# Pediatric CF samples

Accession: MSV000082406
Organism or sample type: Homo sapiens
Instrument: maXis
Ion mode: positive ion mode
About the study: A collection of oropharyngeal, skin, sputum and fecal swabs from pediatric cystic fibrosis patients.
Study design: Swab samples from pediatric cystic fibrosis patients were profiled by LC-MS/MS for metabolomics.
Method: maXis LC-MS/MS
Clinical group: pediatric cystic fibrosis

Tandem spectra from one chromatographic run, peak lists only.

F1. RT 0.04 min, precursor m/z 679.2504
strong (>30%): 365.134 337.103
medium (5-30%): 366.141 338.107
weak (<5%): 367.141

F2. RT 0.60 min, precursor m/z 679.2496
strong (>30%): 365.135 337.104
medium (5-30%): 366.139 338.105
weak (<5%): 367.139

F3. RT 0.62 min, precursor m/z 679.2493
strong (>30%): 365.135 337.104
medium (5-30%): 366.138 338.104

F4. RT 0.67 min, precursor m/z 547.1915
strong (>30%): 338.105 337.102
medium (5-30%): 339.108 233.079

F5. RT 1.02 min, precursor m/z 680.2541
strong (>30%): 365.135 337.105
medium (5-30%): 366.138 338.106

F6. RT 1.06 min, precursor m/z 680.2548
strong (>30%): 365.136 337.103
medium (5-30%): 366.136 338.110
weak (<5%): 339.112

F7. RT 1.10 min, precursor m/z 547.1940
strong (>30%): 337.102
medium (5-30%): 338.106 233.079
weak (<5%): 492.882 422.995 357.114 356.021 339.101 338.310 316.966

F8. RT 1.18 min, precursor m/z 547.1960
strong (>30%): 337.105
medium (5-30%): 459.427 430.886 339.111 338.108 233.074 221.073
weak (<5%): 525.906 451.051 427.353 426.892 402.894 384.090 377.804 342.889 334.989 318.847 316.930 233.034 223.093 163.029

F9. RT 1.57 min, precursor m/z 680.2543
strong (>30%): 365.134 337.102
medium (5-30%): 367.141 366.140 338.105

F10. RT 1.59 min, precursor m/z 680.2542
strong (>30%): 365.135 337.102
medium (5-30%): 366.139 338.109

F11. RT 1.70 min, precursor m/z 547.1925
strong (>30%): 338.113 337.104
medium (5-30%): 436.047 365.144 337.159 233.077
weak (<5%): 443.814 433.865 358.863 355.966 318.840 285.031 234.079 219.107 200.987 187.070

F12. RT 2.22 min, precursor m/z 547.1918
strong (>30%): 337.102
medium (5-30%): 466.874 458.848 431.099 339.107 338.109 337.321 294.813 261.106 233.080 164.920
weak (<5%): 491.927 491.803 468.796 430.964 416.187 397.110 367.873 314.898 235.767 105.029

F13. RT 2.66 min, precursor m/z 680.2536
strong (>30%): 365.136 337.103
medium (5-30%): 366.138 338.106

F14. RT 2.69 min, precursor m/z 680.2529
strong (>30%): 365.135 337.104
medium (5-30%): 366.139 338.108

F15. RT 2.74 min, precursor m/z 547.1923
strong (>30%): 338.105 337.103
medium (5-30%): 234.081 233.078
weak (<5%): 491.857 450.883 417.049 412.052 398.799 377.079 356.982 345.076 339.115 298.074 296.823 285.069 238.001 232.988 211.044 201.041 185.169 153.048 149.063

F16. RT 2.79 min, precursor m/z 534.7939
strong (>30%): 337.101
medium (5-30%): 526.306 518.197 508.985 502.516 483.289 478.215 458.244 442.990 434.522 393.043 388.925 384.111 368.098 365.145 365.097 355.100 347.087 339.103 338.101 325.131 312.185 301.119 295.169 291.200 285.103 257.059 244.111 223.092 195.113 187.142 185.076 181.043 167.118 155.078 127.080

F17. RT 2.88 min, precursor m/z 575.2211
strong (>30%): 365.131 337.101 261.110
medium (5-30%): 549.550 502.929 453.095 448.076 426.284 411.939 399.085 386.966 367.130 366.144 338.103 337.063 328.944 321.030 294.077 262.112 243.097 234.092 233.079 198.017 162.986 140.052 137.061
weak (<5%): 573.500 466.853 462.942 367.096 347.222 339.107 259.114 163.037 160.042 149.061

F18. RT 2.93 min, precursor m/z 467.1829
strong (>30%): 467.187
medium (5-30%): 449.173 404.095 366.650 365.147 348.138 347.147 325.134 324.147 323.133 319.084 318.042 305.120 297.178 297.130 288.118 287.119 281.019 280.145 248.131 219.065 205.017 199.112 157.104 147.049 139.038 105.036
weak (<5%): 451.227 353.927 321.096 313.003 278.976 277.120 267.016 215.026 187.112

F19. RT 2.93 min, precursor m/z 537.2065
strong (>30%): 337.104
medium (5-30%): 338.105 303.087 225.105 223.096
weak (<5%): 489.151 339.123 329.020 259.082 230.044 166.042 151.037 149.056

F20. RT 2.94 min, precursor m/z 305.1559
strong (>30%): 305.154
medium (5-30%): 289.122 289.046 258.950 253.065 241.068 239.029 223.998 221.966 221.057 215.053 205.047 203.020 199.006 183.031 180.892 179.005 171.082 168.039 161.028 157.065 153.024 137.064 136.926 124.989 122.107 109.061
weak (<5%): 265.037 258.072 239.093 228.903 199.064 197.985 173.051 141.015 125.997

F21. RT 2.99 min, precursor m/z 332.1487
strong (>30%): 149.059 105.034
medium (5-30%): 303.144 150.062
weak (<5%): 106.036

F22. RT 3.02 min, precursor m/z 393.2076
strong (>30%): 393.211
medium (5-30%): 379.032 363.163 336.982 330.852 296.958 286.058 280.990 264.992 243.064 240.123 233.023 229.067 223.091 223.034 221.080 219.058 215.018 207.042 205.036 202.051 201.042 182.011 179.069 167.063 149.061 149.012 147.054 141.050 138.063 137.059 125.046 119.086 110.973 97.988 84.972

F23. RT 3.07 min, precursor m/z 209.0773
strong (>30%): 105.033
medium (5-30%): 199.044 149.059 105.070 95.049 91.055 77.040
weak (<5%): 201.041 200.044 179.024 173.109 152.060 152.021 150.069 135.087 115.058 106.033 103.053

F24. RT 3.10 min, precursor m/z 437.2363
strong (>30%): 437.234
medium (5-30%): 253.074 165.091 137.060 133.065
weak (<5%): 412.969 378.850 368.941 358.924 337.108 329.091 324.948 323.948 318.044 311.072 278.933 266.989 261.108 239.090 239.049 238.062 233.069 223.002 219.064 215.092 209.080 201.042 185.047 180.989 179.004 177.093 149.061 141.068 138.050 127.041 105.064

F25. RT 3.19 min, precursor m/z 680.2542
strong (>30%): 365.134 337.104
medium (5-30%): 366.138 338.108
weak (<5%): 367.139

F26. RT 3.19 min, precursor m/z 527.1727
strong (>30%): 525.288
medium (5-30%): 527.167 467.159 383.132 350.144 337.105 329.085 313.102 293.116 283.156 283.113 265.139 264.769 263.059 242.058 241.087 234.070 220.072 205.023 153.055 142.024 140.043 129.093 105.036
weak (<5%): 521.820 454.127 425.011 397.093 376.979 295.143 284.932 279.119 267.116 241.028 239.069 205.079

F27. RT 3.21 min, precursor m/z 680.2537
strong (>30%): 365.134 337.104
medium (5-30%): 366.138 338.109

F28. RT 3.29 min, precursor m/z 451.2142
strong (>30%): 451.213 393.206
medium (5-30%): 435.222 408.063 394.214 385.091 355.033 344.092 311.066 308.063 303.107 301.155 293.989 287.103 267.155 267.103 255.089 251.122 225.041 223.075 220.990 217.072 207.100 203.057 200.961 185.053 170.995 147.115 143.042 140.049 139.078 137.055 134.096 107.052 101.068 86.879

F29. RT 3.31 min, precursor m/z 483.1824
strong (>30%): 481.260
medium (5-30%): 483.181

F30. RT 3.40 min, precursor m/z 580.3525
strong (>30%): 337.105
medium (5-30%): 525.279 457.117 419.276 417.143 408.080 391.027 389.052 387.138 365.981 365.139 339.115 338.105 298.979 290.998 282.132 272.839 267.152 267.122 267.049 266.149 265.137 263.135 263.084 249.118 247.080 233.074 231.102 207.098 182.048 181.056 167.076 165.060 153.057 103.036 87.043

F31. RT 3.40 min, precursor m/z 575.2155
strong (>30%): 365.135 337.102
medium (5-30%): 575.209 366.140 338.103 321.134 265.141 261.244 261.123 249.113 233.074 231.100 89.061
weak (<5%): 522.119 516.219 499.051 459.530 444.113 415.129 394.096 380.882 372.149 353.120 349.126 347.164 347.136 334.210 310.087 295.137 253.110 233.130 233.049 216.037 185.032 149.057 147.066

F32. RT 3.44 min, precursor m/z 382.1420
strong (>30%): 259.071 213.066 201.066 178.086 173.069 160.043 146.060 118.063 106.065
medium (5-30%): 333.085 285.118 261.083 247.071 244.078 241.059 233.091 231.099 220.081 219.076 218.024 216.063 215.079 214.071 206.079 200.037 197.107 190.034 189.073 187.055 157.075 149.061 145.074 141.046 114.038 105.032 91.052

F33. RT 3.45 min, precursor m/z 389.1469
strong (>30%): 249.060 231.053 213.043 195.033
medium (5-30%): 341.117 310.168 283.048 264.031 249.109 234.085 233.117 233.084 226.082 223.068 221.119 215.075 211.064 207.096 205.083 197.062 187.025 185.042 181.084 178.046 177.059 177.022 173.102 163.074 160.986 159.078 156.072 153.014 137.029 123.010 109.026 107.047

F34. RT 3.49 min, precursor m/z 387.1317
strong (>30%): 249.064 231.051 213.044 195.033
medium (5-30%): 387.130 368.090 328.972 267.069 234.088 233.118 233.050 232.056 229.015 215.067 205.091 205.041 199.063 196.045 193.038 181.048 177.045 175.028 173.130 169.059 157.010 151.003 142.094 123.010 109.058 105.035 99.045
weak (<5%): 341.108 233.091 230.009 215.017 163.071

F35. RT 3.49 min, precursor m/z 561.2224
strong (>30%): 387.129 337.103 249.063 231.053 181.050 89.060
medium (5-30%): 547.349 547.325 527.156 390.186 389.138 388.135 365.102 351.120 342.026 326.119 311.213 311.142 293.134 267.074 254.995 250.073 249.149 249.105 234.090 221.138 213.068 213.041 211.153 211.129 197.085 195.024 182.053 177.110 163.077 133.085

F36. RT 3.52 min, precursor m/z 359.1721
strong (>30%): 217.074 163.073 105.034
medium (5-30%): 331.217 319.033 301.064 255.034 241.071 235.083 234.085 233.082 228.068 219.109 216.075 215.076 215.043 214.032 213.093 212.056 199.064 197.045 190.061 189.070 181.050 164.075 161.010 149.096 93.065
weak (<5%): 285.120 256.067 244.184 203.060 200.826 163.037 145.076 126.042

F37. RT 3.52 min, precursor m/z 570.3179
strong (>30%): 570.315 249.110
medium (5-30%): 384.963 365.138 338.107 337.100 219.100 217.080 181.053 163.074 139.036
weak (<5%): 538.476 467.672 427.156 397.214 380.218 366.250 357.113 347.083 326.107 313.101 300.079 255.135 253.100 249.068 233.113 225.107 206.096 205.001 181.085 176.080 167.077 149.049 123.120 121.103 96.082

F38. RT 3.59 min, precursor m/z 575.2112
strong (>30%): 575.209 365.137
medium (5-30%): 337.102 261.109 249.114
weak (<5%): 557.293 531.146 507.021 505.210 461.037 444.143 443.172 383.088 372.135 366.135 338.099 323.132 292.113 283.122 278.054 272.055 265.164 265.135 263.026 262.110 259.066 251.130 224.099 215.061 203.070 194.051 181.962 181.046 150.068 105.035 101.059

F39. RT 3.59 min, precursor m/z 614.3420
strong (>30%): 614.342
medium (5-30%): 365.134 268.156 253.144 249.113 235.130
weak (<5%): 611.819 611.313 550.532 539.598 508.146 432.872 426.090 404.083 395.130 393.484 367.156 366.103 337.213 337.100 330.133 309.159 303.126 301.048 294.148 284.095 268.042 267.150 265.121 249.024 230.108 217.121 211.131 181.082 167.067 147.115

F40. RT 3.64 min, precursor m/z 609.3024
strong (>30%): 267.155
medium (5-30%): 365.136 337.101 268.161
weak (<5%): 366.138
